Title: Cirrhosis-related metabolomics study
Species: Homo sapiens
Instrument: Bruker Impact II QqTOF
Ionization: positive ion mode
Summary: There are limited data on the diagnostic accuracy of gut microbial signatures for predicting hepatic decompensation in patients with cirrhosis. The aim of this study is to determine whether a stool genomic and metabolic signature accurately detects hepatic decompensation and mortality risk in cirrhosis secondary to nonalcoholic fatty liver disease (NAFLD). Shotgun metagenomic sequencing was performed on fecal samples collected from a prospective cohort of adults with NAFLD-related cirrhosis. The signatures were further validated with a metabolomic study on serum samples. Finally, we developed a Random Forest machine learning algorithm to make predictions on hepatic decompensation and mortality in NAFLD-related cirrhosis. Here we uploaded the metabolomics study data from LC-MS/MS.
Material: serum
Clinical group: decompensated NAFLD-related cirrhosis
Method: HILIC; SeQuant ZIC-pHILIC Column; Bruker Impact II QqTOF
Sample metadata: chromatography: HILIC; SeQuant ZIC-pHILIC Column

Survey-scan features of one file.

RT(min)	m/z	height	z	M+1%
10.34	489.560	1.6e3	-	-
10.34	766.070	1.5e3	-	-
10.34	338.051	1.5e3	-	-
10.34	503.053	1.5e3	-	-
10.34	119.035	1.5e3	-	-
10.34	819.077	1.4e3	-	-
10.34	551.063	1.4e3	-	-
10.34	154.072	1.4e3	-	-
10.34	875.077	1.2e3	-	-
10.34	159.027	1.2e3	-	-
10.34	765.077	1.2e3	-	-
10.34	721.052	1.1e3	-	-
10.34	340.047	1.1e3	-	-
10.34	736.575	1.1e3	-	-
10.34	113.000	1.0e3	-	-
10.34	495.065	1.0e3	-	-
10.34	818.075	9.7e2	-	-
10.34	910.739	9.6e2	-	-
10.34	222.081	9.5e2	-	-
10.34	910.078	8.4e2	-	-
10.34	420.172	8.2e2	-	-
10.34	311.201	7.9e2	-	-
10.34	769.066	7.5e2	-	-
10.34	820.411	7.4e2	-	-
10.34	128.071	6.7e2	-	-
10.34	489.894	6.3e2	-	-
10.34	450.050	5.9e2	-	-
10.34	166.088	5.5e2	-	-
10.34	505.044	4.9e2	-	-
10.39	446.056	2.8e3	-	-
10.39	739.570	2.6e3	-	-
10.39	177.044	2.4e3	-	-
10.39	554.058	2.2e3	1	47
10.39	611.056	2.0e3	-	-
10.39	710.067	1.9e3	-	-
10.39	707.074	1.9e3	-	-
10.39	448.052	1.6e3	-	-
10.39	666.054	1.4e3	-	-
10.39	767.070	1.3e3	-	-
10.39	550.064	1.2e3	-	-
10.39	874.074	1.2e3	-	-
10.39	737.574	1.1e3	-	-
10.39	104.071	1.0e3	-	-
10.39	654.075	1.0e3	-	-
10.39	606.563	9.8e2	-	-
10.39	489.225	9.2e2	-	-
10.39	909.413	8.1e2	-	-
10.39	182.082	7.2e2	-	-
10.39	602.065	7.1e2	-	-
10.44	149.046	1.8e3	-	-
10.44	74.023	1.6e3	-	-
10.44	713.563	4.4e2	-	-
10.49	161.045	1.2e3	-	-
10.49	333.148	9.7e2	-	-
10.49	190.072	8.1e2	-	-
10.54	328.139	2.6e3	1	20
10.54	97.029	2.4e3	-	-
10.54	85.029	2.3e3	-	-
10.54	312.111	2.2e3	-	-
10.54	88.040	2.0e3	-	-
10.54	117.114	1.3e3	-	-
10.54	113.024	1.1e3	-	-
10.59	332.145	2.4e3	-	-
10.59	162.077	1.9e3	-	-
10.59	248.113	9.4e2	-	-
10.59	143.035	8.1e2	-	-
10.59	367.149	5.7e2	-	-
10.64	69.034	1.0e3	-	-
10.64	166.087	6.6e2	-	-
10.69	288.075	2.3e3	-	-
10.69	90.055	1.9e3	-	-
10.69	305.146	1.7e3	-	-
10.69	176.055	1.3e3	-	-
10.69	585.268	6.8e2	-	-
10.74	245.074	1.1e3	-	-
10.74	459.143	7.4e2	-	-
10.74	235.022	6.8e2	-	-
10.78	278.123	2.3e3	-	-
10.82	218.125	1.7e3	-	-
10.82	277.139	1.2e3	-	-
10.82	522.201	9.1e2	-	-
10.82	134.081	4.8e2	-	-
10.83	437.088	7.2e2	-	-
10.87	376.124	1.5e3	-	-
10.87	299.135	6.3e2	-	-
10.87	157.172	4.9e2	-	-
10.87	381.080	1.1e3	-	-
10.87	213.048	9.7e2	-	-
10.90	611.153	6.5e2	-	-
10.90	276.144	6.5e2	-	-
10.90	323.108	5.5e2	-	-
10.90	527.162	4.8e2	-	-
10.95	399.112	1.7e3	-	-
10.95	383.117	1.6e3	-	-
10.95	262.105	1.1e3	-	-
10.95	655.280	9.0e2	-	-
10.95	119.090	7.6e2	-	-
10.95	181.070	6.4e2	-	-
10.96	367.151	8.8e2	-	-
10.96	190.119	7.1e2	-	-
11.00	291.118	1.9e3	-	-
11.00	326.123	5.1e2	-	-
11.04	338.156	2.5e3	-	-
11.04	221.078	1.6e3	-	-
11.04	141.040	5.8e2	-	-
11.08	177.008	6.2e2	-	-
11.08	460.108	1.0e3	-	-
11.08	159.051	8.1e2	-	-
11.13	262.039	1.8e3	-	-
11.14	124.088	2.6e3	-	-
11.14	349.136	8.0e2	-	-
11.16	158.997	6.0e2	-	-
11.16	321.130	5.5e2	-	-
11.17	286.033	5.1e2	-	-
11.18	98.975	2.0e3	-	-
11.18	282.118	1.4e3	-	-
11.18	276.154	1.3e3	-	-
11.18	684.256	8.4e2	-	-
11.18	172.082	4.1e2	-	-
11.23	326.125	4.7e2	-	-
11.23	172.079	4.6e2	-	-
11.24	194.066	2.6e3	-	-
11.24	177.041	1.2e3	-	-
11.24	264.108	5.9e2	-	-
11.28	344.134	2.3e3	1	33
11.28	362.109	1.5e3	-	-
11.28	157.062	1.5e3	-	-
11.28	411.075	1.3e3	-	-
11.28	413.092	1.3e3	-	-
11.28	141.019	1.1e3	-	-
11.28	159.030	1.1e3	-	-
11.28	220.083	8.9e2	-	-
11.28	148.062	5.9e2	-	-
11.41	141.067	5.1e2	-	-
11.41	116.986	5.7e2	-	-
11.42	86.096	4.2e2	-	-
11.46	172.082	4.1e2	-	-
11.50	228.073	4.8e2	-	-
11.50	149.057	2.4e3	-	-
11.50	157.015	1.7e3	-	-
11.53	139.004	1.1e3	-	-
11.53	328.138	7.7e2	-	-
11.53	130.087	6.0e2	-	-
11.54	175.026	1.9e3	-	-
11.54	204.125	7.2e2	-	-
11.57	205.120	1.1e3	-	-
11.57	201.985	8.7e2	-	-
11.57	295.150	7.4e2	-	-
11.57	198.099	5.4e2	-	-
11.57	192.052	5.2e2	-	-
11.62	212.095	7.8e2	-	-
11.62	144.103	5.1e2	-	-
11.64	255.046	1.3e3	-	-
11.64	122.027	1.1e3	-	-
11.64	116.987	4.3e2	-	-
11.65	134.028	1.3e3	-	-
11.66	304.162	1.5e3	-	-
11.68	102.128	3.7e2	-	-
11.70	276.156	1.7e3	-	-
11.71	147.113	5.0e2	-	-
11.73	134.046	8.2e2	-	-
11.78	262.140	1.1e3	-	-
11.82	223.075	2.1e3	-	-
11.82	238.037	8.0e2	-	-
11.87	323.146	5.7e2	-	-
11.90	83.021	5.5e2	-	-
11.95	333.142	9.6e2	-	-
11.97	263.013	2.6e3	-	-
11.97	503.037	1.1e3	-	-
12.01	481.055	1.9e3	-	-
12.01	195.025	7.5e2	-	-
12.01	247.210	5.0e2	-	-
12.06	765.038	4.3e2	-	-
12.13	309.129	6.5e2	-	-
12.15	228.196	3.9e2	-	-
12.19	130.050	6.2e2	-	-
12.19	175.029	4.7e2	-	-
12.22	119.090	7.1e2	-	-
12.22	320.035	7.2e2	-	-
12.22	137.071	7.0e2	-	-
12.25	102.128	5.0e2	-	-
12.26	219.049	6.8e2	-	-
12.26	300.049	5.3e2	-	-
12.29	214.093	6.2e2	-	-
12.29	116.071	7.9e2	-	-
12.31	415.048	8.8e2	-	-
12.37	332.141	7.2e2	-	-
12.39	109.076	6.6e2	-	-
12.39	162.114	6.5e2	-	-
12.44	339.175	6.6e2	-	-
12.44	733.337	4.8e2	-	-
12.45	126.103	1.0e3	-	-
12.45	325.163	4.8e2	-	-
12.46	147.077	5.1e2	-	-
12.47	282.119	8.7e2	-	-
12.48	122.072	5.1e2	-	-
12.52	111.056	1.8e3	-	-
12.52	178.060	1.3e3	-	-
12.52	109.077	5.8e2	-	-
12.52	228.195	4.7e2	-	-
12.52	315.232	3.8e2	-	-
12.54	192.074	8.4e2	-	-
12.54	86.097	4.6e2	-	-
12.54	339.175	6.6e2	-	-
12.57	339.179	8.5e2	-	-
12.59	132.103	7.4e2	-	-
12.60	119.090	6.2e2	-	-
12.61	83.022	7.5e2	-	-
12.61	102.128	4.9e2	-	-
12.63	172.098	7.6e2	-	-
12.64	130.051	1.1e3	-	-
12.65	147.077	1.3e3	-	-
12.65	116.071	1.1e3	-	-
12.65	309.129	1.0e3	-	-
12.73	311.199	2.6e3	-	-
12.73	230.995	1.9e3	-	-
12.73	650.499	1.6e3	-	-
12.73	363.014	1.0e3	-	-
12.73	134.028	7.5e2	-	-
12.73	942.948	6.4e2	-	-
12.78	135.024	2.2e3	-	-
12.78	478.011	2.1e3	-	-
12.78	310.192	2.1e3	-	-
12.78	116.002	2.0e3	-	-
12.78	937.984	1.4e3	-	-
12.78	295.169	9.2e2	-	-
12.78	252.977	6.4e2	-	-
12.78	597.960	4.7e2	-	-
12.83	482.967	5.4e2	-	-
12.83	121.073	4.7e2	-	-
12.85	137.984	1.2e3	-	-
12.85	314.223	6.7e2	-	-
12.87	168.030	6.5e2	-	-
12.89	125.072	1.9e3	-	-
12.89	123.056	8.3e2	-	-
12.89	309.167	4.2e2	-	-
12.91	214.093	8.5e2	-	-
12.91	228.197	5.3e2	-	-
12.91	132.078	4.8e2	-	-
12.92	212.096	1.1e3	-	-
12.99	126.103	7.4e2	-	-
13.00	122.072	7.1e2	-	-
13.00	219.048	5.5e2	-	-
13.00	109.076	5.0e2	-	-
13.00	581.933	5.0e2	-	-
13.00	228.196	4.2e2	-	-
13.05	175.028	4.3e2	-	-
13.09	247.209	5.1e2	-	-
13.10	119.090	6.7e2	-	-
13.10	108.056	6.4e2	-	-
13.12	214.093	4.5e2	-	-
13.19	157.081	1.9e3	-	-
13.23	157.062	7.5e2	-	-
13.23	157.018	6.4e2	-	-
13.27	219.049	5.5e2	-	-
13.29	178.060	1.9e3	-	-
13.30	130.087	3.7e2	-	-
13.36	357.250	9.9e2	-	-
13.38	132.103	5.7e2	-	-
13.41	119.091	6.3e2	-	-
13.41	725.710	5.2e2	-	-
13.41	274.238	4.1e2	-	-
13.42	81.031	5.6e2	-	-
13.45	116.071	5.9e2	-	-
13.46	179.129	1.4e3	-	-
13.48	725.216	8.1e2	-	-
13.48	726.216	7.4e2	-	-
13.51	725.718	8.7e2	-	-
13.51	197.065	5.1e2	-	-
13.52	332.141	1.3e3	-	-
13.56	157.062	6.5e2	-	-
13.61	219.048	7.6e2	-	-
13.62	102.128	5.6e2	-	-
13.64	197.066	5.1e2	-	-
13.64	119.090	4.3e2	-	-
13.64	727.214	3.8e2	-	-
13.65	83.022	1.8e3	-	-
13.65	126.104	4.5e2	-	-
13.66	311.202	5.3e2	-	-
13.71	264.217	4.4e2	-	-
13.73	132.103	6.2e2	-	-
13.76	641.954	1.4e3	-	-
13.76	116.071	6.7e2	-	-
13.77	228.196	5.0e2	-	-
13.78	315.232	6.7e2	-	-
13.79	157.062	6.6e2	-	-
13.80	241.032	7.3e2	-	-
13.87	197.066	8.4e2	-	-
13.89	81.031	6.6e2	-	-
13.90	157.018	7.8e2	-	-
13.91	147.114	5.7e2	-	-
13.91	124.088	4.6e2	-	-
13.91	264.216	3.9e2	-	-
13.95	624.945	3.9e2	-	-
13.96	219.049	5.0e2	-	-
13.97	228.195	4.6e2	-	-
13.98	219.046	5.2e2	-	-
14.01	132.102	6.5e2	-	-
14.03	311.200	5.9e2	-	-
14.04	133.050	5.3e2	-	-
14.05	219.051	5.5e2	-	-
14.06	315.231	6.3e2	-	-
14.06	102.128	4.2e2	-	-
14.09	157.018	6.7e2	-	-
14.10	311.202	7.1e2	-	-
14.13	219.047	5.7e2	-	-
14.14	623.943	1.5e3	-	-
14.18	157.061	4.6e2	-	-
14.19	197.066	4.4e2	-	-
14.21	219.049	5.4e2	-	-
14.22	81.031	5.8e2	-	-
14.23	264.216	5.9e2	-	-
14.26	224.113	1.1e3	-	-
14.29	119.090	6.1e2	-	-
14.29	132.103	5.6e2	-	-
14.32	98.975	1.1e3	-	-
14.36	204.153	1.7e3	-	-
14.36	311.201	5.3e2	-	-
14.37	73.065	3.8e2	-	-
14.39	315.232	7.1e2	-	-
14.43	147.114	4.5e2	-	-
14.45	171.078	7.3e2	-	-
14.45	219.051	5.0e2	-	-
14.49	130.087	1.0e3	-	-
14.49	197.066	4.7e2	-	-
14.53	157.018	7.0e2	-	-
14.54	641.956	1.0e3	-	-
14.55	171.077	6.2e2	-	-
14.55	315.228	4.9e2	-	-
14.63	175.028	5.5e2	-	-
14.63	116.071	8.4e2	-	-
14.64	132.103	5.6e2	-	-
14.66	224.113	5.5e2	-	-
14.69	111.056	6.1e2	-	-
14.71	295.024	6.7e2	-	-
14.71	171.077	5.1e2	-	-
14.71	264.216	4.6e2	-	-
14.73	122.093	3.8e2	-	-
14.75	641.950	1.2e3	-	-
14.76	205.155	1.2e3	-	-
14.85	379.002	5.2e2	-	-
14.88	725.727	6.6e2	-	-
14.91	264.215	5.9e2	-	-
14.91	116.072	8.9e2	-	-
14.92	122.094	4.5e2	-	-
14.93	379.002	4.8e2	-	-
14.93	295.026	5.3e2	-	-
14.96	218.150	8.2e2	-	-
14.97	73.065	4.5e2	-	-
14.97	147.113	5.8e2	-	-
14.99	726.229	6.3e2	-	-
15.00	116.072	8.2e2	-	-
15.01	81.031	4.8e2	-	-
15.01	119.091	4.2e2	-	-
15.01	623.943	1.2e3	-	-
15.13	379.004	6.2e2	-	-
15.15	311.201	7.3e2	-	-
15.20	641.950	9.9e2	-	-
15.22	295.024	5.6e2	-	-
15.29	397.010	5.7e2	-	-
15.31	130.087	1.2e3	-	-
15.31	203.151	4.0e2	-	-
15.34	397.014	8.8e2	-	-
15.34	641.954	8.0e2	-	-
15.34	134.082	6.9e2	-	-
15.34	179.055	6.1e2	-	-
15.37	263.160	1.2e3	-	-
15.37	125.072	5.3e2	-	-
15.38	311.199	5.4e2	-	-
15.45	274.022	1.1e3	-	-
15.45	175.029	5.4e2	-	-
15.45	228.196	5.3e2	-	-
15.45	653.900	5.2e2	-	-
15.48	332.141	9.0e2	-	-
15.50	726.725	1.9e3	2	46
15.51	158.997	3.7e2	-	-
15.53	487.215	1.4e3	-	-
15.57	727.225	1.1e3	-	-
15.59	175.028	5.7e2	-	-
15.65	132.103	6.2e2	-	-
15.68	102.128	4.2e2	-	-
15.70	295.024	7.9e2	-	-
15.73	173.986	6.7e2	-	-
15.73	310.169	8.7e2	-	-
15.74	133.097	5.1e2	-	-
15.75	379.008	6.1e2	-	-
15.86	315.232	1.6e3	1	33
15.89	652.897	1.3e3	-	-
15.89	325.162	8.0e2	-	-
15.89	623.941	8.1e2	-	-
15.89	325.158	7.6e2	-	-
15.89	572.891	5.8e2	-	-
15.92	379.004	6.9e2	-	-
15.92	311.201	8.2e2	-	-
15.94	337.171	8.1e2	-	-
15.94	132.103	5.4e2	-	-
16.06	337.174	1.2e3	-	-
16.11	102.055	1.4e3	-	-
16.11	164.075	7.7e2	-	-
16.12	293.219	2.1e3	-	-
